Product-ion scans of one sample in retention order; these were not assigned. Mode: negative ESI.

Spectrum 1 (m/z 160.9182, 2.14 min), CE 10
146.9074; 100

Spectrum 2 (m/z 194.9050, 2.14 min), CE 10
152.8928; 100

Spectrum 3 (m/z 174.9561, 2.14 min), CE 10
159.8936; 100

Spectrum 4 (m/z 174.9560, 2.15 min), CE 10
134.4859; 100 | 160.6156; 49

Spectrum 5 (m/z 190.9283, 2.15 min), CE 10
146.0248; 100

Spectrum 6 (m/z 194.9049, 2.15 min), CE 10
122.0322; 100

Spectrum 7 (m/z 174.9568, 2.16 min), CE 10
86.9772; 39 | 115.4171; 13 | 130.9672; 100 | 151.2905; 28 | 156.7546; 12 | 165.8554; 21

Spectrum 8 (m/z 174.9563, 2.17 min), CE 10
80.9385; 59 | 111.9402; 55 | 130.9646; 100 | 159.8909; 68

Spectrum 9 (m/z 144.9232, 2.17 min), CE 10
133.6285; 100

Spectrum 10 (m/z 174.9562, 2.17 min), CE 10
87.9461; 55 | 102.9730; 82 | 114.8670; 66 | 130.9667; 100

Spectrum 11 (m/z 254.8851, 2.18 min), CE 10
244.3021; 100

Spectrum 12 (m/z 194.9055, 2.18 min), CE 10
78.9589; 100

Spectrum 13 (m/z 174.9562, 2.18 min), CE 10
130.9651; 100 | 134.9689; 29

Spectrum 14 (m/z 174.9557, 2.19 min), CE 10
67.2553; 85 | 88.1041; 61 | 125.6309; 65 | 172.8445; 100

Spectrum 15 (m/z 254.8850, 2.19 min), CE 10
128.9497; 74 | 131.9150; 48 | 144.9596; 100 | 161.9718; 33 | 195.9244; 35

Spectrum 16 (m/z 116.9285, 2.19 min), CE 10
116.9285; 100

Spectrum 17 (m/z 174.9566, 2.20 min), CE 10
75.9520; 100 | 103.0595; 45 | 130.9655; 60 | 131.9727; 28 | 155.8859; 39 | 155.9883; 40

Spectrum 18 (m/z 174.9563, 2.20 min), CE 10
73.9857; 57 | 74.5865; 100 | 100.1959; 55 | 140.2398; 47 | 174.9548; 32

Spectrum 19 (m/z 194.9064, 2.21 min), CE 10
86.9405; 100

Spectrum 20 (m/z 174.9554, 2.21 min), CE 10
54.8954; 40 | 86.9751; 20 | 114.5457; 23 | 143.3076; 100 | 150.7606; 59 | 157.9373; 17 | 173.4297; 53

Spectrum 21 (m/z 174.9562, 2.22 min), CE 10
54.2464; 80 | 75.1426; 29 | 96.3861; 36 | 98.2968; 20 | 98.7188; 41 | 103.9644; 33 | 116.6521; 25 | 130.9653; 19 | 135.3100; 100

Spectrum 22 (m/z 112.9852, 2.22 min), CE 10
101.9916; 100

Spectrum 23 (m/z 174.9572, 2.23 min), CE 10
76.5811; 62 | 76.7543; 34 | 130.9526; 34 | 159.8934; 26 | 160.9957; 100

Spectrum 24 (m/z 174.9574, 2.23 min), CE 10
61.7649; 61 | 89.9999; 54 | 98.2838; 69 | 116.6167; 66 | 124.9467; 53 | 127.6847; 98 | 130.5239; 27 | 134.6639; 80 | 138.4693; 100

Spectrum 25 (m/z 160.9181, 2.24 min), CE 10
146.9058; 100

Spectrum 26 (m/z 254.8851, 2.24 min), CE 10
131.9153; 100 | 182.8996; 90

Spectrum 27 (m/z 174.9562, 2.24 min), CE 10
75.6108; 40 | 86.1687; 100 | 99.2843; 33 | 113.5628; 37 | 130.9160; 49 | 130.9653; 43

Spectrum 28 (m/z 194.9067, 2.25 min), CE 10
78.9584; 100 | 152.8945; 45

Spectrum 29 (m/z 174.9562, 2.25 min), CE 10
103.3964; 71 | 174.9572; 100

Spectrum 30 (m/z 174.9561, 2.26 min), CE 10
70.0474; 46 | 86.9743; 100 | 132.9712; 91 | 133.0422; 71

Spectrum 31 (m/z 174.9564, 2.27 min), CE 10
59.5506; 100 | 60.6861; 57 | 129.6898; 78 | 153.3607; 57

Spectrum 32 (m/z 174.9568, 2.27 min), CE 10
108.8807; 100 | 132.9704; 94 | 134.9604; 56 | 158.9055; 65

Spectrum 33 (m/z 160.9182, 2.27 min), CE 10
145.8901; 100

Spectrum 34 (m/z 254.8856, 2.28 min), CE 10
71.8821; 75 | 82.0282; 61 | 102.9478; 100 | 131.9181; 78 | 143.9244; 49 | 146.9403; 78 | 148.9556; 45 | 154.9077; 39 | 188.9110; 39

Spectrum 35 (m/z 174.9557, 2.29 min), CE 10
117.9870; 43 | 145.1412; 100 | 150.9146; 39 | 163.8503; 91

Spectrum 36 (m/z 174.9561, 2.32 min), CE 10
55.9265; 35 | 117.9522; 100 | 138.9599; 41 | 143.0746; 67 | 159.1871; 54

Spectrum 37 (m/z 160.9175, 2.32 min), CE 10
160.8889; 100

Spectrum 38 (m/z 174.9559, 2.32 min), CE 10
50.4328; 16 | 58.3088; 10 | 61.5706; 19 | 64.9944; 10 | 80.3811; 17 | 86.6914; 18 | 102.9695; 13 | 104.5759; 24 | 106.5336; 19 | 121.4930; 100 | 122.3320; 7 | 138.7037; 11 | 138.7882; 7 | 170.3645; 34 | 174.9561; 14

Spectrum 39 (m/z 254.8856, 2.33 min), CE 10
100.9344; 66 | 119.9192; 46 | 151.9237; 40 | 236.8662; 100

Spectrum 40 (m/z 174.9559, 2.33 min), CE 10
64.1065; 44 | 86.9751; 42 | 130.9658; 100 | 157.4049; 27

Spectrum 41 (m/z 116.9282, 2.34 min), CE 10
116.9232; 100

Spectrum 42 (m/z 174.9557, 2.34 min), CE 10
174.9540; 100

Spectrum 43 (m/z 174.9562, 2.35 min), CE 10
71.2693; 64 | 85.1342; 44 | 86.2886; 100

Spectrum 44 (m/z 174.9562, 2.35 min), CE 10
60.9948; 28 | 66.0391; 26 | 79.9566; 49 | 80.9888; 100 | 86.9751; 19 | 130.9619; 46 | 151.9863; 28 | 169.1475; 45 | 172.1195; 24

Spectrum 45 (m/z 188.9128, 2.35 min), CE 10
144.9204; 30 | 156.9111; 68 | 160.8946; 100

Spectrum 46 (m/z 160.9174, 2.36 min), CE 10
88.9339; 100

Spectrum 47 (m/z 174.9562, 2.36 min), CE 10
86.9756; 100 | 159.8973; 73

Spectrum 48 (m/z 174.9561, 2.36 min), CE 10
63.1272; 100 | 68.8523; 14 | 86.9752; 24 | 104.9397; 96 | 145.2082; 15 | 150.0010; 53

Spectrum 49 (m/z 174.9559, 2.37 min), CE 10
70.0757; 24 | 78.9587; 52 | 110.1066; 30 | 118.8671; 28 | 138.8660; 27 | 163.1580; 30 | 164.0112; 22 | 167.0795; 100

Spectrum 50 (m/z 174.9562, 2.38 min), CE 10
65.5163; 100 | 75.6845; 43 | 95.8721; 36 | 114.5744; 32 | 118.2671; 38

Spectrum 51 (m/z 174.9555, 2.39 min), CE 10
62.8193; 90 | 81.6384; 61 | 103.5573; 68 | 109.3861; 100 | 120.0144; 65 | 146.5279; 48

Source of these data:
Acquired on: Waters SYNAPT G2-S
